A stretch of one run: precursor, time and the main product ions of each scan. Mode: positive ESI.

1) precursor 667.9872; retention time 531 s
Product m/z | 117.0931 | 175.1356 | 389.2610 | 407.2184 | 447.3034 | 563.3851 | 664.4752 | 665.4166 | 665.5082 | 666.4476
Rel. Int. | 31 | 39 | 43 | 35 | 33 | 22 | 27 | 29 | 100 | 25

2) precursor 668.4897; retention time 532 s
Product m/z | 115.0763 | 186.1243 | 278.9934 | 311.3013 | 389.2656 | 459.3311 | 665.4375 | 665.5045 | 665.9391 | 666.4388 | 666.4939 | 666.7530
Rel. Int. | 22 | 21 | 22 | 24 | 23 | 27 | 27 | 100 | 24 | 35 | 49 | 48

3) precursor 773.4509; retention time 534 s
Product m/z | 337.1089 | 338.1168 | 459.3293 | 460.3331 | 461.3405 | 770.5435 | 771.5068 | 771.5679
Rel. Int. | 32 | 7 | 100 | 30 | 11 | 3 | 5 | 4

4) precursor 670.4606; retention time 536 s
Product m/z | 151.0052 | 169.0166 | 197.0089 | 233.0322 | 271.0829 | 667.4128 | 667.5040 | 668.4453 | 668.9597 | 670.4623
Rel. Int. | 4 | 5 | 7 | 4 | 5 | 16 | 9 | 4 | 3 | 100

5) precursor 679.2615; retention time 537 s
Product m/z | 99.0809 | 108.0894 | 117.0928 | 137.1081 | 157.1241 | 175.1358 | 337.1092 | 338.1151 | 365.1410 | 366.1427 | 367.1429 | 677.4067
Rel. Int. | 4 | 5 | 3 | 2 | 2 | 3 | 51 | 10 | 100 | 21 | 3 | 3

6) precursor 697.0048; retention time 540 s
Product m/z | 117.0936 | 157.1066 | 175.1345 | 186.1264 | 215.1489 | 233.1793 | 337.1131 | 349.1907 | 389.2566 | 423.3696 | 447.2988 | 448.3031 | 505.3361 | 563.3930 | 564.3776 | 621.4214 | 680.4651 | 693.4642 | 694.4681 | 695.4769
Rel. Int. | 33 | 42 | 41 | 57 | 36 | 34 | 35 | 31 | 100 | 28 | 73 | 29 | 52 | 36 | 32 | 62 | 28 | 50 | 39 | 81

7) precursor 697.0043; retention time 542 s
Product m/z | 117.0912 | 175.1357 | 215.1479 | 313.1967 | 331.2118 | 337.1094 | 389.2564 | 447.2969 | 505.3436 | 506.3520 | 563.3777 | 603.4389 | 679.4642 | 693.4637 | 694.4689 | 695.4707
Rel. Int. | 38 | 54 | 34 | 26 | 29 | 52 | 60 | 48 | 100 | 27 | 35 | 28 | 64 | 83 | 51 | 59

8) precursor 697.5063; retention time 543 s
Product m/z | 115.0787 | 117.0915 | 145.0984 | 175.1365 | 233.1798 | 286.2158 | 337.1082 | 349.1854 | 355.3047 | 367.3041 | 384.3312 | 385.3304 | 389.2554 | 401.3564 | 402.3635 | 423.3731 | 447.2922 | 505.3365 | 563.3793 | 621.4258 | 665.6046 | 666.6107 | 694.4579 | 695.4108 | 695.4698 | 697.4966
Rel. Int. | 5 | 7 | 4 | 5 | 4 | 5 | 7 | 5 | 11 | 6 | 100 | 11 | 5 | 40 | 3 | 4 | 7 | 5 | 5 | 5 | 33 | 11 | 5 | 4 | 7 | 7

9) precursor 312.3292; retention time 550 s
Product m/z | 105.0352 | 139.9912 | 149.0614 | 150.0683 | 312.3314
Rel. Int. | 39 | 7 | 100 | 5 | 80

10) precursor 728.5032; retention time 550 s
Product m/z | 117.0787 | 117.0931 | 157.1235 | 175.1360 | 186.1268 | 233.1804 | 313.2054 | 314.2104 | 389.2603 | 429.2865 | 447.2959 | 505.3479 | 563.3829 | 564.3839 | 621.4226 | 622.4285 | 679.4623 | 680.4788 | 724.8821 | 724.9937 | 725.5018 | 725.6266 | 725.8380 | 725.9802 | 726.1696 | 726.4268 | 726.5047 | 726.8372 | 728.5057
Rel. Int. | 1 | 1 | 1 | 1 | 1 | 1 | 1 | 1 | 1 | 1 | 1 | 1 | 1 | 1 | 1 | 1 | 1 | 1 | 1 | 1 | 7 | 1 | 7 | 1 | 6 | 1 | 3 | 1 | 100

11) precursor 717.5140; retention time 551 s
Product m/z | 81.0344 | 99.0812 | 108.0886 | 115.0754 | 117.0923 | 157.1058 | 175.1351 | 186.1260 | 215.1476 | 233.1770 | 255.1605 | 313.2021 | 331.2122 | 371.2422 | 389.2557 | 390.2527 | 429.2874 | 438.2977 | 447.2980 | 448.3042 | 467.3146 | 496.3352 | 503.3264 | 505.3405 | 506.3412 | 545.3724 | 561.3654 | 563.3841 | 564.3854 | 603.4122 | 619.4102 | 621.4242 | 622.4277 | 679.4644 | 680.4697 | 715.5330
Rel. Int. | 11 | 15 | 10 | 19 | 85 | 40 | 57 | 56 | 12 | 36 | 12 | 38 | 26 | 28 | 90 | 24 | 14 | 13 | 100 | 19 | 18 | 15 | 15 | 84 | 18 | 14 | 15 | 77 | 24 | 12 | 15 | 67 | 22 | 39 | 22 | 27

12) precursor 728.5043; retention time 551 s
Product m/z | 117.0918 | 157.1057 | 175.1378 | 186.1252 | 233.1779 | 389.2588 | 447.3009 | 505.3370 | 563.3785 | 621.4236 | 679.4673 | 724.9750 | 725.4997 | 725.8359 | 726.1706 | 726.5123 | 726.8352 | 728.5054
Rel. Int. | 1 | 1 | 1 | 1 | 1 | 1 | 1 | 1 | 1 | 1 | 1 | 2 | 5 | 4 | 3 | 3 | 1 | 100

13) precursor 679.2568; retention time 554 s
Product m/z | 337.1075 | 338.1128 | 365.1407 | 366.1448 | 367.1481 | 381.3866 | 645.6452 | 677.4461
Rel. Int. | 41 | 9 | 100 | 17 | 3 | 4 | 3 | 2

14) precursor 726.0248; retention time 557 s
Product m/z | 115.0770 | 117.0925 | 157.1052 | 175.1383 | 186.1258 | 205.1126 | 215.1463 | 313.2016 | 337.1049 | 380.2561 | 389.2424 | 447.2936 | 505.3327 | 506.3380 | 563.3957 | 564.3829 | 621.4193 | 667.3397 | 723.3954 | 723.5432 | 724.4011 | 724.4526
Rel. Int. | 37 | 34 | 37 | 54 | 56 | 32 | 44 | 32 | 71 | 31 | 38 | 75 | 58 | 37 | 30 | 31 | 64 | 32 | 100 | 47 | 30 | 44

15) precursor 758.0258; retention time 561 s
Product m/z | 175.1367 | 186.1267 | 278.2493 | 389.2513 | 445.2339 | 447.2959 | 505.3379 | 563.3817 | 621.4231 | 755.4653 | 755.5331 | 756.5166 | 758.0275
Rel. Int. | 2 | 1 | 1 | 2 | 2 | 2 | 2 | 2 | 1 | 2 | 2 | 3 | 100

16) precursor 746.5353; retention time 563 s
Product m/z | 87.0441 | 99.0817 | 115.0777 | 117.0925 | 157.1060 | 175.1350 | 186.1253 | 215.1461 | 233.1776 | 234.1811 | 255.1581 | 291.2141 | 313.2014 | 331.2108 | 371.2433 | 387.2400 | 389.2546 | 390.2588 | 445.2829 | 447.2965 | 448.3008 | 487.3315 | 503.3262 | 505.3396 | 506.3433 | 561.3624 | 563.3835 | 564.3862 | 619.4102 | 621.4277 | 622.4239 | 679.4680 | 680.4666 | 737.5106 | 738.5083 | 744.8474
Rel. Int. | 11 | 15 | 19 | 63 | 36 | 54 | 37 | 14 | 39 | 10 | 10 | 10 | 26 | 33 | 25 | 10 | 76 | 14 | 16 | 100 | 24 | 10 | 24 | 75 | 26 | 13 | 76 | 12 | 9 | 50 | 23 | 52 | 16 | 37 | 18 | 12

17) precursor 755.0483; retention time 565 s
Product m/z | 115.0802 | 117.0918 | 157.1043 | 175.1393 | 186.1254 | 233.1782 | 302.2132 | 313.2048 | 314.2050 | 331.2124 | 337.1074 | 389.2599 | 447.2987 | 448.3031 | 457.3160 | 505.3330 | 506.3434 | 563.3813 | 564.3832 | 621.4183 | 622.4261 | 679.4675 | 680.4785 | 737.5054 | 738.5089 | 751.5378 | 752.5469 | 753.4793 | 753.5446
Rel. Int. | 18 | 65 | 44 | 34 | 52 | 20 | 14 | 27 | 17 | 27 | 24 | 69 | 100 | 23 | 15 | 53 | 25 | 69 | 23 | 44 | 20 | 41 | 17 | 29 | 16 | 33 | 15 | 18 | 25

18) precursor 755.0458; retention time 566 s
Product m/z | 99.0820 | 115.0771 | 117.0935 | 157.1031 | 157.1262 | 175.1381 | 186.1249 | 215.1485 | 233.1787 | 273.1915 | 313.2012 | 331.2203 | 389.2562 | 447.2967 | 448.3049 | 505.3441 | 506.3355 | 563.3843 | 564.3900 | 621.4262 | 622.4379 | 679.4660 | 737.5162 | 738.5053 | 751.5339 | 752.4875 | 753.4943
Rel. Int. | 40 | 26 | 46 | 49 | 19 | 44 | 22 | 27 | 53 | 21 | 21 | 22 | 81 | 100 | 19 | 51 | 20 | 76 | 23 | 52 | 33 | 73 | 48 | 22 | 22 | 21 | 18

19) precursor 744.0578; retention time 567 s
Product m/z | 99.0817 | 115.0772 | 117.0925 | 157.1041 | 157.1224 | 175.1356 | 185.1176 | 186.1268 | 233.1801 | 255.1602 | 313.1997 | 331.2139 | 371.2440 | 387.2394 | 389.2557 | 429.2887 | 445.2780 | 447.2959 | 448.3013 | 503.3282 | 504.3205 | 505.3374 | 506.3418 | 561.3598 | 563.3841 | 564.3849 | 619.4090 | 621.4239 | 622.4285 | 677.4445 | 679.4645 | 680.4654 | 735.4889 | 737.5084 | 738.5057 | 742.5026
Rel. Int. | 22 | 47 | 75 | 22 | 22 | 47 | 12 | 26 | 31 | 12 | 32 | 26 | 18 | 22 | 100 | 11 | 28 | 95 | 17 | 18 | 11 | 95 | 20 | 16 | 64 | 33 | 11 | 73 | 25 | 15 | 46 | 19 | 11 | 30 | 14 | 17

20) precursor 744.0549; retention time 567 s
Product m/z | 99.0830 | 115.0770 | 117.0923 | 157.1041 | 157.1240 | 175.1336 | 186.1261 | 215.1470 | 233.1758 | 255.1597 | 311.1905 | 313.2006 | 331.2112 | 371.2444 | 387.2415 | 389.2536 | 429.2912 | 445.2823 | 447.2971 | 448.3024 | 503.3242 | 505.3415 | 506.3386 | 561.3704 | 563.3818 | 564.3874 | 619.4095 | 621.4220 | 622.4199 | 677.4474 | 679.4646 | 680.4687 | 735.4928 | 737.5090 | 738.5150 | 742.4984
Rel. Int. | 14 | 60 | 59 | 23 | 22 | 45 | 26 | 25 | 28 | 17 | 14 | 19 | 29 | 16 | 39 | 98 | 13 | 27 | 100 | 19 | 21 | 84 | 16 | 23 | 71 | 19 | 23 | 47 | 16 | 14 | 56 | 23 | 15 | 35 | 15 | 29

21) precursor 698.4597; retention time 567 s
Product m/z | 262.2585 | 675.4526 | 675.9620 | 695.4946 | 695.5385 | 698.4583
Rel. Int. | 4 | 5 | 6 | 4 | 4 | 100

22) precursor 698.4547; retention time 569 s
Product m/z | 101.0600 | 384.3260 | 675.4556 | 695.5499 | 698.4585
Rel. Int. | 4 | 6 | 9 | 7 | 100

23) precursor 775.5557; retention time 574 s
Product m/z | 99.0819 | 108.0864 | 115.0762 | 117.0922 | 157.1040 | 157.1237 | 175.1346 | 186.1267 | 197.1210 | 215.1511 | 233.1788 | 255.1578 | 273.1729 | 291.2151 | 313.2020 | 331.2127 | 371.2433 | 389.2557 | 390.2597 | 429.2869 | 447.2960 | 448.3009 | 487.3298 | 503.3254 | 505.3388 | 506.3420 | 561.3683 | 563.3811 | 564.3856 | 619.3964 | 621.4259 | 622.4255 | 677.4568 | 679.4643 | 680.4658 | 737.5130
Rel. Int. | 19 | 11 | 29 | 80 | 47 | 25 | 46 | 44 | 10 | 10 | 32 | 15 | 13 | 12 | 18 | 36 | 20 | 97 | 17 | 16 | 100 | 34 | 10 | 17 | 90 | 32 | 15 | 72 | 15 | 12 | 62 | 30 | 11 | 56 | 16 | 35

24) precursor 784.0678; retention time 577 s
Product m/z | 99.0825 | 115.0837 | 117.0920 | 157.1058 | 157.1233 | 175.1333 | 186.1279 | 206.1371 | 233.1786 | 255.1618 | 331.2118 | 372.2491 | 389.2543 | 390.2617 | 429.2882 | 447.2962 | 505.3394 | 506.3439 | 561.3627 | 563.3819 | 564.3909 | 588.5370 | 604.5405 | 621.4247 | 622.4296 | 679.4274 | 679.4662 | 680.4666 | 725.8484 | 737.5038 | 738.5232 | 782.5585
Rel. Int. | 27 | 14 | 82 | 29 | 58 | 50 | 27 | 21 | 26 | 17 | 35 | 15 | 52 | 15 | 16 | 78 | 100 | 16 | 18 | 96 | 25 | 16 | 15 | 68 | 14 | 17 | 67 | 31 | 24 | 41 | 14 | 18

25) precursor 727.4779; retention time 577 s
Product m/z | 108.0877 | 115.0765 | 117.0934 | 175.1291 | 417.2571 | 447.3052 | 679.4763 | 704.4723 | 704.9748 | 725.5040 | 725.8349 | 727.4756
Rel. Int. | 7 | 5 | 6 | 4 | 3 | 4 | 3 | 4 | 3 | 20 | 31 | 100

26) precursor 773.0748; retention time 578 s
Product m/z | 99.0814 | 108.0881 | 115.0770 | 117.0925 | 157.1039 | 157.1219 | 175.1341 | 186.1273 | 215.1493 | 233.1762 | 291.2187 | 313.2013 | 331.2125 | 371.2435 | 387.2380 | 389.2546 | 390.2584 | 445.2816 | 447.2969 | 448.3044 | 487.3312 | 503.3243 | 505.3395 | 506.3438 | 561.3657 | 563.3826 | 564.3831 | 619.4094 | 621.4218 | 622.4304 | 677.4499 | 679.4625 | 680.4694 | 737.5071 | 738.5120 | 771.5201
Rel. Int. | 25 | 9 | 38 | 68 | 38 | 33 | 56 | 25 | 11 | 43 | 14 | 27 | 37 | 21 | 19 | 96 | 21 | 21 | 100 | 25 | 10 | 16 | 93 | 24 | 20 | 75 | 29 | 18 | 66 | 29 | 11 | 64 | 28 | 43 | 15 | 17

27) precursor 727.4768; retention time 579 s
Product m/z | 101.0616 | 108.0835 | 115.0781 | 117.0898 | 137.1045 | 157.1266 | 175.1339 | 563.3801 | 704.4720 | 704.9744 | 725.5040 | 725.8365 | 727.4768
Rel. Int. | 5 | 5 | 6 | 7 | 6 | 5 | 12 | 6 | 5 | 8 | 19 | 35 | 100

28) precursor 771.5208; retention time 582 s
Product m/z | 87.0466 | 115.0767 | 117.0915 | 157.1040 | 157.1236 | 175.1349 | 185.1131 | 186.1251 | 233.1717 | 313.2076 | 331.2107 | 371.2442 | 387.2347 | 389.2559 | 390.2568 | 445.2844 | 447.2957 | 448.3000 | 503.3175 | 505.3404 | 506.3438 | 561.3713 | 563.3753 | 564.3890 | 619.4054 | 621.4229 | 622.4349 | 677.4607 | 679.4675 | 680.4709 | 737.5074 | 771.5223
Rel. Int. | 4 | 15 | 14 | 7 | 8 | 15 | 4 | 3 | 5 | 4 | 9 | 9 | 4 | 16 | 4 | 6 | 16 | 5 | 4 | 19 | 3 | 5 | 18 | 4 | 5 | 17 | 3 | 4 | 17 | 4 | 11 | 100

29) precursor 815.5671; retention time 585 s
Product m/z | 99.0827 | 117.0935 | 157.1056 | 157.1235 | 175.1328 | 186.1227 | 273.1800 | 331.2093 | 337.1067 | 389.2545 | 447.2920 | 448.2982 | 505.3364 | 506.3506 | 563.3933 | 564.3843 | 621.4236 | 679.4618 | 737.4981 | 795.5463 | 815.5656
Rel. Int. | 1 | 2 | 1 | 1 | 1 | 1 | 1 | 1 | 1 | 2 | 1 | 1 | 1 | 1 | 1 | 1 | 1 | 1 | 1 | 1 | 100

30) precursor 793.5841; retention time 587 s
Product m/z | 59.0533 | 79.0661 | 87.0463 | 97.0664 | 99.0824 | 101.0954 | 108.0869 | 115.0763 | 117.0924 | 118.0954 | 135.1036 | 137.1078 | 157.1246 | 158.1257 | 159.1360 | 166.1290 | 173.1204 | 175.1348 | 176.1364 | 195.1508 | 204.1577 | 215.1680 | 224.1727 | 231.1609 | 233.1390 | 233.1774 | 234.1758 | 251.1879 | 291.2179 | 292.2188 | 309.2288 | 349.2590 | 367.2713 | 407.3020 | 425.3143 | 483.3536
Rel. Int. | 10 | 9 | 36 | 7 | 28 | 10 | 84 | 47 | 100 | 6 | 5 | 39 | 51 | 8 | 5 | 32 | 7 | 84 | 14 | 8 | 10 | 8 | 7 | 4 | 5 | 52 | 7 | 8 | 13 | 8 | 17 | 8 | 20 | 5 | 8 | 10

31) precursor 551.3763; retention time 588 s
Product m/z | 174.0728 | 191.0192 | 203.0956 | 204.0951 | 209.0318 | 232.1124 | 233.1137 | 249.0650 | 251.0548 | 261.1376 | 262.1303 | 282.2777 | 494.0188 | 551.3751
Rel. Int. | 12 | 6 | 6 | 10 | 8 | 14 | 9 | 10 | 6 | 9 | 6 | 11 | 7 | 100

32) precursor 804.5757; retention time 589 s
Product m/z | 99.0822 | 115.0770 | 117.0920 | 157.1053 | 157.1212 | 175.1348 | 186.1252 | 215.1486 | 233.1769 | 291.2195 | 313.2019 | 331.2120 | 371.2434 | 387.2390 | 389.2541 | 390.2564 | 429.2836 | 445.2812 | 447.2962 | 448.2983 | 503.3212 | 505.3389 | 506.3439 | 561.3680 | 563.3829 | 564.3846 | 619.4072 | 621.4241 | 622.4257 | 677.4525 | 679.4669 | 680.4724 | 737.5054 | 738.5131 | 795.5504 | 796.5511
Rel. Int. | 21 | 37 | 74 | 40 | 28 | 46 | 43 | 21 | 36 | 18 | 26 | 29 | 21 | 23 | 99 | 16 | 14 | 22 | 92 | 24 | 21 | 100 | 25 | 21 | 75 | 26 | 17 | 79 | 23 | 17 | 62 | 32 | 48 | 21 | 34 | 18

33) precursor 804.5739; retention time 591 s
Product m/z | 99.0826 | 115.0763 | 117.0918 | 157.1047 | 157.1235 | 175.1347 | 186.1261 | 233.1769 | 313.2032 | 331.2093 | 371.2424 | 387.2395 | 389.2534 | 390.2559 | 445.2783 | 447.2968 | 448.3020 | 503.3258 | 505.3373 | 506.3393 | 561.3652 | 563.3827 | 564.3801 | 619.4066 | 621.4236 | 622.4297 | 677.4459 | 679.4621 | 680.4650 | 737.5074 | 738.5171 | 745.5147 | 795.5485 | 796.5543 | 801.0444 | 801.5491
Rel. Int. | 16 | 32 | 71 | 37 | 17 | 59 | 33 | 30 | 21 | 26 | 18 | 13 | 78 | 14 | 16 | 100 | 24 | 20 | 94 | 21 | 20 | 87 | 21 | 21 | 82 | 25 | 15 | 68 | 23 | 50 | 18 | 16 | 36 | 18 | 32 | 27

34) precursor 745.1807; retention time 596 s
Product m/z | 121.1037 | 157.1094 | 245.2335 | 250.2536 | 262.2552 | 263.2579 | 280.2669 | 300.2862 | 380.2585 | 447.2974 | 525.3712 | 532.5166 | 544.5104 | 545.5171 | 546.5304 | 562.5280 | 724.5859 | 725.5790 | 745.1846
Rel. Int. | 5 | 5 | 4 | 7 | 72 | 14 | 8 | 5 | 5 | 6 | 5 | 6 | 15 | 7 | 7 | 16 | 4 | 7 | 100

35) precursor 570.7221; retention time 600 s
Product m/z | 126.0961 | 138.0938 | 155.0814 | 156.1032 | 174.0725 | 174.1139 | 175.0730 | 203.0945 | 204.0910 | 232.1163 | 247.0505 | 365.1455 | 367.1446 | 389.2513 | 481.2286 | 550.4896 | 568.4985 | 570.7225
Rel. Int. | 2 | 4 | 3 | 3 | 6 | 3 | 3 | 6 | 3 | 7 | 5 | 2 | 2 | 3 | 3 | 3 | 9 | 100

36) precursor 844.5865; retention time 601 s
Product m/z | 115.0786 | 117.0912 | 157.1038 | 157.1239 | 175.1268 | 186.1176 | 215.1449 | 313.2038 | 337.1088 | 389.2485 | 446.2860 | 447.2912 | 448.3004 | 505.3347 | 563.3762 | 621.4358 | 679.4568 | 737.5005 | 796.5419 | 837.3177 | 843.0593 | 844.5873
Rel. Int. | 1 | 1 | 1 | 1 | 1 | 1 | 1 | 1 | 1 | 1 | 1 | 1 | 1 | 2 | 2 | 1 | 1 | 1 | 1 | 1 | 1 | 100

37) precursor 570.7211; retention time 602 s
Product m/z | 138.0889 | 155.0809 | 156.1051 | 174.0722 | 174.1129 | 175.0731 | 183.0793 | 203.0959 | 204.0926 | 211.0297 | 232.1173 | 247.0521 | 249.0667 | 261.1371 | 307.1076 | 365.1557 | 389.2495 | 447.2914 | 505.3368 | 541.2766 | 550.4815 | 551.4830 | 568.5025 | 570.7217
Rel. Int. | 3 | 3 | 4 | 4 | 2 | 3 | 2 | 6 | 2 | 2 | 3 | 2 | 2 | 2 | 2 | 2 | 2 | 2 | 2 | 2 | 2 | 2 | 7 | 100

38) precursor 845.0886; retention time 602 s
Product m/z | 117.0928 | 157.1053 | 175.1355 | 177.1209 | 186.1236 | 215.1492 | 233.1777 | 235.1537 | 244.1722 | 371.2415 | 389.2575 | 390.2534 | 447.2994 | 505.3376 | 563.3784 | 621.4257 | 679.4568 | 737.5015 | 738.5184 | 795.5504 | 843.5749 | 845.0892
Rel. Int. | 1 | 1 | 1 | 1 | 1 | 1 | 1 | 1 | 1 | 1 | 2 | 1 | 2 | 2 | 1 | 2 | 2 | 1 | 1 | 1 | 9 | 100

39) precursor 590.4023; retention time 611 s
Product m/z | 174.0727 | 175.0740 | 203.1003 | 232.1062 | 233.1154 | 249.0645 | 447.2887 | 505.3349 | 563.3763 | 590.4026
Rel. Int. | 4 | 2 | 2 | 2 | 1 | 3 | 2 | 2 | 1 | 100

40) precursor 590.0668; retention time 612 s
Product m/z | 99.0797 | 155.0732 | 174.0741 | 203.0953 | 232.1141 | 233.1129 | 247.0523 | 249.0649 | 389.2491 | 409.2666 | 447.2952 | 467.3159 | 481.2366 | 505.3437 | 563.3768 | 590.0689
Rel. Int. | 1 | 1 | 2 | 4 | 2 | 1 | 1 | 2 | 2 | 1 | 1 | 1 | 1 | 2 | 2 | 100

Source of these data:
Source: Homo sapiens
Mass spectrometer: maXis
Preparation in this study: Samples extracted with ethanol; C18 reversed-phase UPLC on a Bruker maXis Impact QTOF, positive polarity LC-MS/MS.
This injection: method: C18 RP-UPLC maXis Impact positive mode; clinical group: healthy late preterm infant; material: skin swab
